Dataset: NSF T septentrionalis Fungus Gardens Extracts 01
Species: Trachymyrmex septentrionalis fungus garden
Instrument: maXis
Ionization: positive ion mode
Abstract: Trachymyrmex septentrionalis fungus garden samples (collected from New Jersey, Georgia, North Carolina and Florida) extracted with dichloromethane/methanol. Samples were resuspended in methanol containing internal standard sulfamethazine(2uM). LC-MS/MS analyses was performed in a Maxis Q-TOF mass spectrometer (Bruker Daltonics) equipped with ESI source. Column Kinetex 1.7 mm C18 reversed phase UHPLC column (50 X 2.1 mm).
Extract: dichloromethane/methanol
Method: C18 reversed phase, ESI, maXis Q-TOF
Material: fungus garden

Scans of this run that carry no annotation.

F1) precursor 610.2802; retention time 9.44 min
189.1337 3
217.1595 12
239.1427 2
259.1485 1
276.1558 3
279.1801 1
281.1548 4
282.1598 1
295.2059 100
296.2093 17
297.2248 1
300.0500 1
316.0828 1
317.0803 1
322.1663 2
331.1707 1
336.1708 1
337.1858 1
356.1142 11
358.1150 2
387.2284 2
429.2787 2
430.2701 1
434.2939 1
435.2922 2
443.2942 7
444.2986 1
486.2896 1
554.2208 4
555.2218 2
607.4383 2
610.2782 16

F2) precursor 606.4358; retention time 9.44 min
189.1297 9
217.1218 19
217.1590 7
218.1303 4
219.1316 4
235.1342 14
258.1504 18
259.1520 9
276.1569 32
277.1622 11
281.1518 13
289.1240 4
294.1668 6
295.1504 4
295.2060 100
316.0926 4
322.1622 8
323.1604 6
323.1946 4
335.2747 4
336.1802 15
337.1836 6
356.1145 11
364.1681 8
382.1894 7
387.2343 4
434.2829 10
435.2896 5
443.2942 12
448.3114 5
494.3066 6
498.1567 5
547.2975 13
554.2125 8
604.5036 18
606.4318 13

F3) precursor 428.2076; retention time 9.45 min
168.0293 2
175.1154 3
191.1436 42
192.1520 2
192.1794 2
192.2412 3
199.1467 2
201.1626 2
205.1658 2
208.0217 2
225.1702 2
245.2337 2
253.2052 3
260.0176 48
261.0213 9
261.2241 4
262.0172 5
263.0326 2
264.0862 2
277.2532 2
296.2517 2
312.3438 1
316.0834 89
317.0834 14
317.2867 2
318.0806 5
324.3180 2
342.1787 2
368.0982 2
372.1448 53
373.1498 28
374.1425 9
394.3557 1
411.3572 2
426.3688 2
428.2065 100

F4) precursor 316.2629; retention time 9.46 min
178.1230 6
197.1316 2
204.1428 2
218.1550 2
219.1563 2
225.0454 3
229.0581 2
234.0498 2
234.1220 2
234.1864 50
235.1832 8
235.2837 2
260.1982 4
270.2179 1
295.1697 2
302.2376 3
313.3245 1
314.3397 2
316.2644 100

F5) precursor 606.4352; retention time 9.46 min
172.1154 13
189.1252 8
190.1329 11
207.1391 9
217.1230 39
235.1339 31
236.1336 10
239.1370 12
245.1268 8
258.1470 67
259.1509 8
276.1588 100
277.1651 27
281.1557 14
289.0853 11
295.2071 69
304.1571 21
322.1673 74
323.1630 12
336.1805 50
337.1807 26
356.1063 8
364.1765 9
365.1750 10
375.1587 8
382.1891 12
416.2842 10
434.2860 70
464.3053 17
465.3091 12
494.3118 13
495.3072 7
547.2883 10
589.4165 9
604.5079 28
606.4317 10

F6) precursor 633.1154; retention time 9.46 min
181.0639 1
221.0961 2
228.1418 1
251.1475 1
258.0103 2
267.1923 2
267.9930 2
270.0030 10
284.0174 3
285.1272 3
299.1448 3
319.2210 1
331.1127 2
344.0451 1
357.0678 2
360.0981 2
361.0584 8
362.0652 18
363.0655 3
364.0800 1
388.0773 2
393.0912 1
438.1332 2
466.1302 100
467.1331 40
468.1303 18
469.1269 4
476.1409 1
487.3337 2
492.1575 1
504.2485 1
572.4500 1
580.4484 2
629.5443 1
630.4264 2
631.3742 1

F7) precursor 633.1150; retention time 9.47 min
179.0835 3
181.0579 4
210.9278 3
218.1445 3
219.9926 5
229.1028 3
255.1571 4
270.0059 3
270.1112 3
271.0193 4
274.1961 3
293.1483 3
299.1388 8
317.2599 3
331.1142 4
338.0659 3
346.9647 3
361.0620 8
362.0663 22
363.0542 4
364.1074 4
377.3428 3
396.2262 3
431.3351 3
434.2529 3
448.0979 3
448.4041 3
466.1285 100
467.1325 37
467.2008 3
468.1251 19
520.2802 3
521.2875 7
546.3715 5
564.4309 3
576.3552 3

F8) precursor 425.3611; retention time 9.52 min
190.9972 2
192.1399 2
205.1580 2
221.1141 2
222.1031 2
237.0721 1
239.1721 2
243.1052 3
245.2385 2
256.2127 2
260.0303 2
260.1458 2
273.0193 2
278.2600 3
299.1653 7
300.1803 2
310.2594 2
314.1844 8
316.0839 15
317.0761 2
325.1486 2
342.1425 2
353.1015 2
355.2232 3
355.2479 3
368.1430 2
369.3136 2
370.2504 1
371.2625 3
372.1451 10
372.2108 1
389.2106 2
410.2829 2
422.3380 2
423.4614 5
425.3601 100

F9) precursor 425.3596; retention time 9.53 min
169.9864 2
191.1432 2
225.0553 3
233.2230 2
257.2461 2
260.0099 2
260.0336 2
263.2393 3
271.9756 2
299.1682 4
314.1870 4
314.2140 2
315.2002 2
316.0829 10
320.9943 2
323.0541 3
326.2514 4
334.7855 2
335.8003 2
342.1983 1
345.1988 2
346.3874 1
355.2183 2
361.1213 1
362.1783 1
365.1879 1
370.1213 1
370.2430 3
372.1416 9
372.2514 1
406.2191 1
423.2422 3
423.3985 3
423.4713 5
425.3591 100

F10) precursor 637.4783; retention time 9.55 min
207.1567 15
209.0982 23
223.1449 100
224.1443 30
251.1404 22
262.2496 21
269.1559 63
299.2970 13
307.2011 34
308.1958 19
332.1836 14
335.2000 48
335.2711 25
336.1992 16
353.2055 71
354.2163 22
363.2622 21
371.1350 15
377.2258 15
381.2738 45
384.1547 15
414.0475 13
423.2976 19
465.3359 75
466.3310 13
493.3976 13
512.5394 13
524.3902 17
553.4205 58
577.4550 23
578.4639 21
581.2502 15
634.4689 15
635.3690 17
635.4625 18
637.4818 29

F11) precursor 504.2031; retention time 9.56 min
175.1133 23
181.0809 8
191.1434 23
220.1294 6
225.0909 6
231.7872 7
233.0331 6
239.9192 6
251.0465 100
251.1893 8
252.0515 19
253.1584 6
262.1328 7
271.1021 7
277.1326 8
301.9997 7
310.2236 6
311.3302 6
323.1921 6
330.0949 25
331.1098 11
335.2655 7
346.1692 7
354.0909 8
356.0979 9
356.1264 8
357.1221 8
357.1746 9
420.2361 6
448.1405 20
467.1611 7
473.4410 7
474.4513 7
487.5050 6
501.3695 6
504.1985 43

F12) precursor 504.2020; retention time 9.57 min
175.1136 16
189.1259 11
191.1441 38
192.1508 17
225.1013 9
226.0961 10
248.1208 10
251.0459 100
252.0476 12
252.1853 11
274.0336 14
295.2094 9
305.1817 9
313.0587 8
314.0663 9
315.0624 10
330.0966 24
331.0976 8
349.2044 8
356.1120 22
358.1036 8
365.3524 8
377.1922 23
384.1908 9
390.0954 11
402.2272 8
445.3263 9
447.3573 8
448.1361 21
448.1695 8
449.1400 8
487.5820 8
501.3763 14
501.4256 14
502.5375 8
504.2023 64

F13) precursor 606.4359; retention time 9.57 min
176.1116 2
179.0775 3
192.0636 3
201.1246 2
207.1049 2
218.1350 2
219.1382 3
230.1497 3
234.1460 2
244.1353 2
245.1162 2
258.1478 4
262.1451 3
264.1282 2
276.1598 33
277.1615 3
304.1539 31
305.1637 2
306.1615 2
311.1663 2
322.1647 100
323.1677 19
388.2826 6
389.2832 4
399.2638 2
410.2488 2
416.2831 3
434.2856 30
435.2946 12
436.2933 2
525.1307 2
546.4156 7
547.4140 4
589.4532 2
604.5057 6
606.4279 6

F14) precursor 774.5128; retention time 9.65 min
173.1367 3
184.0734 55
185.0824 3
199.1003 2
259.1071 2
269.2319 3
279.1269 5
292.1572 2
295.1205 3
297.1388 3
304.1645 4
306.1730 3
307.1818 2
317.1514 3
334.1628 5
335.1691 7
339.1380 3
350.2700 2
353.1885 5
400.2450 2
510.3728 3
575.5062 5
575.5488 2
585.5338 2
591.5479 2
602.3634 8
636.4869 3
662.3945 5
712.4688 3
714.4944 19
715.4939 6
716.5088 3
718.4497 3
772.4943 6
772.5568 5
774.5146 100

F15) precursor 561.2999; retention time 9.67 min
177.0859 14
183.1172 14
185.1405 15
193.1111 26
204.1140 12
205.1242 14
219.1772 37
238.9842 12
247.2047 85
263.1577 19
267.2232 15
281.1462 22
281.2998 32
289.1582 16
295.2094 100
296.2112 38
297.2091 16
299.0668 13
310.3125 23
312.2339 14
351.2390 18
356.1145 29
360.9379 12
362.3583 13
366.3853 12
377.1961 21
380.2410 16
381.3618 18
394.3148 87
395.3190 55
396.3140 16
430.3044 12
451.2654 22
559.3133 15
559.5049 12
559.5763 12

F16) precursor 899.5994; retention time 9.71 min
207.1223 2
217.1218 2
219.1748 41
220.1767 6
266.1374 3
272.1573 2
312.2592 2
325.1919 2
361.1899 2
381.2192 2
405.2058 2
406.1778 2
424.1779 3
476.1553 2
509.2888 2
511.2844 2
517.1701 3
545.2243 6
546.2094 3
560.3824 2
563.2505 2
573.2360 3
575.2641 2
605.2379 37
606.2371 6
607.2637 2
622.2574 3
623.2532 9
624.2689 5
681.4550 4
697.8224 2
730.4467 3
761.3544 2
767.4467 2
880.6666 2
899.6032 100

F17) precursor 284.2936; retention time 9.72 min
213.1914 6
214.2175 13
238.0735 8
242.1506 3
242.2397 8
243.1752 11
253.9187 4
265.9819 7
284.2915 100

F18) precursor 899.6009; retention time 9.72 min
179.1231 4
184.0764 5
205.1024 5
219.1760 25
220.1743 7
230.1420 5
245.1114 5
281.9815 7
285.9246 4
287.1609 5
302.0581 4
305.9788 7
314.1716 5
325.3079 6
337.0973 5
366.3701 7
369.3757 5
388.1818 5
406.1829 6
483.2655 4
523.3884 4
555.2269 5
563.2326 4
573.1859 4
599.5291 6
605.2422 51
606.2430 24
607.2362 5
623.2507 23
624.2482 10
635.1599 4
674.4565 4
681.4272 5
682.4449 7
732.6439 4
899.6026 100

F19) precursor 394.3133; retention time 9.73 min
184.1710 6
199.9606 9
210.1869 5
212.1951 4
217.1593 4
219.2107 24
226.2211 8
229.0468 4
237.1070 5
251.2398 6
270.2819 7
271.1992 5
275.2709 14
276.2774 10
293.2852 10
295.1976 2
310.3097 10
349.2487 3
352.3994 10
379.3307 8
392.2039 3
392.2815 12
392.3884 100
392.7635 3

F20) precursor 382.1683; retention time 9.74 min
165.9771 3
166.9857 4
199.9663 100
200.0223 2
200.9694 14
201.0009 1
201.9634 16
202.9677 1
313.2012 1
338.1039 1
354.2999 2
363.2554 1
380.2413 1

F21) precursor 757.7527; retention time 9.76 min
181.1045 2
184.0723 27
191.1402 3
227.1001 2
235.0583 3
238.1530 3
245.2221 3
246.2280 2
283.2617 2
284.2914 8
285.2975 3
310.3121 4
319.2668 3
321.1497 2
324.2932 3
337.2751 3
366.3733 100
367.2255 2
367.3827 16
379.3177 2
392.3900 100
393.3008 2
393.3893 33
394.3984 10
395.3397 3
457.3029 2
563.4990 2
575.4937 6
599.3687 2
603.5392 2
612.5168 2
615.5382 31
616.5431 8
617.5677 4
696.5170 2
737.6809 3

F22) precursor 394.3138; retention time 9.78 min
171.1559 18
177.1601 11
181.1557 11
190.1211 9
195.1768 13
196.1835 9
198.0955 7
198.1778 8
199.9633 22
205.1963 7
207.2094 7
212.2012 8
213.2081 9
224.1965 11
226.2161 21
233.2224 8
237.2177 9
239.2196 11
240.2215 13
251.2348 17
252.1787 11
252.2337 9
275.2728 11
276.2768 10
280.2750 11
282.2390 8
283.1672 10
292.2963 8
293.2808 14
305.2304 8
310.3288 20
311.3076 13
337.3385 16
375.3007 10
392.3879 100
394.3150 8

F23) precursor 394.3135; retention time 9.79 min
165.9745 6
167.1082 7
168.0002 7
169.9901 4
182.1568 14
193.2078 9
199.1486 9
199.9633 4
201.1662 5
201.9672 7
209.0437 5
210.1851 6
217.1606 5
226.2123 7
229.1614 5
238.2542 6
245.2225 4
251.2291 3
252.2668 5
268.3019 6
274.2603 5
276.2803 7
293.2828 10
294.2866 15
309.2973 3
310.3127 12
311.2102 3
311.3016 6
311.3365 5
313.1440 3
341.3203 3
391.4194 6
392.2971 7
392.3867 100

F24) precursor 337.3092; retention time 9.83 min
186.1829 4
207.1356 4
220.2121 2
224.1280 9
225.0824 4
256.2642 100
257.2647 12
258.2740 2
276.8826 4
285.2338 5

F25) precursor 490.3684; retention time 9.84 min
185.0928 3
196.1675 4
201.8638 4
210.1817 4
217.1210 4
217.1946 4
222.1914 4
232.7891 3
249.1103 3
251.9979 4
253.0397 4
280.2577 3
281.8964 4
282.2782 4
282.8925 4
291.1989 3
295.2128 7
303.9559 3
309.1543 3
321.1460 2
332.1490 4
334.1635 11
340.2549 4
362.1642 3
363.0193 3
363.1668 4
375.3697 3
392.2555 3
408.2913 10
409.3016 6
411.2340 3
418.4104 3
431.1830 3
487.2568 3
488.4272 6
490.3684 100

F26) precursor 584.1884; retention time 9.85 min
180.9884 2
184.0974 2
185.0978 3
191.1367 2
193.1194 2
195.0675 3
210.0889 2
211.1713 2
218.1222 3
231.0931 2
235.0956 2
243.0953 2
245.1123 19
250.2091 3
264.1321 2
275.1558 2
280.2552 2
282.1885 22
282.2831 4
283.1923 6
287.2292 2
306.1375 2
307.1295 2
335.1259 40
335.2539 2
336.1269 12
337.1308 3
339.1534 2
389.2039 2
417.2033 100
418.2054 28
419.1990 9
566.4511 3
567.4578 4
581.3760 2
581.4621 3

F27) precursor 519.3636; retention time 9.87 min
181.9783 9
212.1526 10
213.0211 14
224.0154 9
224.2004 10
227.1638 12
230.1571 8
250.1490 16
251.0482 49
252.0492 31
253.0552 12
265.0590 8
268.9818 11
271.2260 8
299.0560 17
299.1391 12
308.1078 9
349.1273 11
350.1691 8
350.2860 30
351.2874 12
352.2908 13
363.1772 21
364.1788 19
377.1910 16
407.2393 28
408.2463 15
460.3826 9
484.4416 9
485.4021 10
487.4948 8
489.4576 9
501.3304 12
501.5093 9
517.5427 8
519.3655 100

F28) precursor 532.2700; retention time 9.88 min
167.9976 12
179.9926 12
197.0941 12
206.1599 12
210.0954 10
215.1776 16
217.1838 13
218.1909 11
219.0778 15
230.9962 16
239.1425 52
240.1471 26
251.0513 46
252.0506 12
253.0426 11
260.0185 21
291.2517 12
295.2154 17
309.2738 17
316.0829 46
364.3192 12
365.0712 27
390.1913 18
414.0713 13
419.2351 11
425.3124 15
452.4774 12
475.3914 10
476.2077 55
476.2725 12
477.2072 19
478.2025 15
516.3024 11
530.2745 12
530.3464 38
532.2698 100

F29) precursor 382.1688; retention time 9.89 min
165.9780 5
166.9856 8
199.9660 100
200.9664 8
201.9610 13
284.2953 5
285.2927 2
298.3104 55
299.3122 18
300.3145 3
301.3201 1
380.3857 10

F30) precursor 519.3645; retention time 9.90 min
173.1320 24
187.1099 17
207.1772 18
215.0196 16
233.1572 16
237.1342 15
241.1966 14
250.1413 16
251.0464 18
262.2150 18
279.1603 13
304.2066 12
312.2875 24
315.1554 12
334.2890 17
350.2891 14
354.3642 11
366.1913 11
377.1915 14
378.1850 10
380.4301 15
401.2250 11
407.2383 18
407.3463 12
484.3596 12
485.4452 15
489.3433 10
490.0514 23
499.2672 19
500.4362 15
500.4761 12
501.4689 14
503.3284 44
517.3510 23
517.3972 21
519.3657 100

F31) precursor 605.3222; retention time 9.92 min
170.9709 26
172.9668 12
181.0442 100
182.0510 28
183.0484 24
187.1547 15
189.0863 18
191.1446 22
192.1599 14
194.9214 14
209.0816 12
212.9332 15
213.0174 43
214.1568 20
215.0155 24
233.1224 13
247.0103 16
251.0460 17
255.1279 15
264.1708 17
295.1850 19
297.1136 15
313.2743 15
321.0026 13
322.1728 14
349.1444 15
355.0085 20
355.1116 18
356.1180 14
405.3626 13
459.1643 16
490.3095 21
588.2463 15
602.4406 51
603.4393 51
603.4941 17

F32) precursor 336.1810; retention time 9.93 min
167.9942 10
168.9980 5
200.1989 6
215.0918 6
224.1239 9
225.1290 7
254.1944 6
255.0746 8
256.2646 100
257.2684 4
258.9487 2
265.1650 5
279.2223 6
332.2378 6
334.2496 16
334.3060 6

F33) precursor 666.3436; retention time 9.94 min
189.1261 9
191.1462 2
203.1394 2
217.1562 3
227.1056 2
247.2057 3
260.1277 2
316.0837 2
317.0801 2
337.2181 5
338.2176 2
351.2689 100
352.2697 23
353.2732 5
356.1118 18
357.1196 3
358.1075 2
371.1487 2
377.2589 2
404.1125 2
443.2947 3
499.3528 8
500.3627 4
501.2379 4
502.2727 2
506.2153 2
540.3325 2
551.3197 2
552.3435 2
610.2849 6
611.2831 3
612.2929 3
663.4573 3
664.4793 5
664.6932 2
666.3405 32

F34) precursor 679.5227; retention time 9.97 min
233.1270 8
234.1349 8
237.0854 5
241.2270 6
251.1372 10
264.2669 10
279.1302 18
304.0569 6
307.1945 7
307.2180 6
333.2883 6
345.2318 5
353.2104 7
364.2645 7
369.3316 6
391.2584 100
392.2603 16
393.2697 10
409.2775 17
437.3409 27
438.3378 12
465.3346 22
483.3415 21
505.2026 8
521.3994 19
522.3972 21
563.4947 11
564.5124 6
567.4254 11
595.4672 39
596.4688 11
607.3862 8
676.5587 7
677.4043 19
677.6614 6
679.5238 19

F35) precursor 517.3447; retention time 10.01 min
187.1593 7
191.0697 6
205.1157 7
209.0714 6
238.0647 7
251.0460 26
265.0646 100
266.0593 14
277.0551 7
307.1279 6
310.2825 9
332.2408 6
350.2831 11
351.2913 8
352.3089 6
377.1837 10
380.2895 8
391.2037 23
392.2086 14
406.4161 5
418.1964 8
444.3833 5
449.2213 6
456.4465 7
458.0797 5
484.9596 5
486.4686 5
498.5021 7
499.3080 6
499.4721 8
500.4612 7
500.4994 5
503.3179 6
515.3229 7
515.3478 8
517.3397 22

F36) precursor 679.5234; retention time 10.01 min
195.1143 9
221.1524 7
237.0900 14
251.1301 11
253.1597 8
281.2916 10
285.2649 10
308.1985 12
317.1881 7
335.1965 100
335.2823 9
336.1967 37
353.2112 14
354.2025 17
379.1145 8
391.2564 36
409.2673 11
441.2692 8
465.3331 62
465.4412 8
466.3285 12
496.2751 8
557.2802 10
563.5053 10
568.4082 12
583.2961 11
585.2892 7
595.4686 17
596.4902 8
644.4897 7
676.4276 10
676.5419 11
676.6873 14
677.4261 10
677.5203 9
679.5217 24

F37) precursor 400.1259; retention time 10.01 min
166.9918 19
167.9897 8
168.9877 9
186.1286 5
200.9697 8
201.9624 11
202.9645 6
203.1463 4
207.1603 4
215.1803 3
231.9396 10
232.9445 3
243.1694 3
258.1797 5
260.1991 9
266.1909 8
275.2200 3
278.2739 4
280.2083 3
284.2075 3
285.2060 5
286.2180 3
289.2487 6
297.3012 4
299.2272 7
300.2238 6
316.2663 4
317.2694 6
326.2443 12
327.2657 3
328.2680 4
331.2104 4
347.2656 3
355.2116 4
370.3088 3
398.3397 100

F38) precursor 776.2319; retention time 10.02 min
184.0807 3
223.0642 12
224.0657 4
225.0431 11
226.0430 4
266.9985 5
281.0501 11
285.0092 17
286.0063 3
287.0125 3
297.0820 4
298.0855 3
299.0612 33
300.0596 10
301.0613 4
303.0178 5
341.0197 13
342.0161 5
343.0202 3
355.0693 100
356.0695 30
357.0680 17
358.0714 3
359.0270 34
360.0298 13
361.0283 5
371.1012 16
372.1022 5
373.0830 9
374.0827 3
415.0333 7
429.0887 19
430.0912 8
431.0858 5
575.5000 3
721.4688 3

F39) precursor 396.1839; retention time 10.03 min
165.9834 3
166.9880 6
187.1102 2
199.2059 1
199.9663 100
200.9680 7
201.9599 8
202.9661 2
204.1481 2
213.9855 2
228.2268 1
230.1993 1
231.9445 1
235.1696 1
256.2607 1
258.1888 1
260.2003 3
268.1769 1
284.2003 3
289.2644 1
316.2717 1
317.2640 2
322.2613 2
323.2556 5
326.2558 1
327.2534 1
331.2190 5
335.1558 2
340.2490 1
342.2815 2
355.2866 2
357.0100 2
373.2562 2
380.3376 2
394.2542 1
394.3482 63

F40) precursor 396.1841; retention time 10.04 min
165.9779 3
166.9879 6
184.1127 2
187.1015 2
199.9669 100
200.9693 17
201.9610 13
204.1379 1
205.1568 1
213.9813 3
216.1362 2
220.1493 1
228.2347 1
243.1675 1
250.1454 1
260.2048 4
270.1791 2
312.3370 2
316.2679 2
322.2538 1
323.2570 2
326.2548 1
335.1273 1
336.1409 1
349.8105 1
378.3685 1
379.3078 1
393.4004 2
394.3450 50
394.3958 2
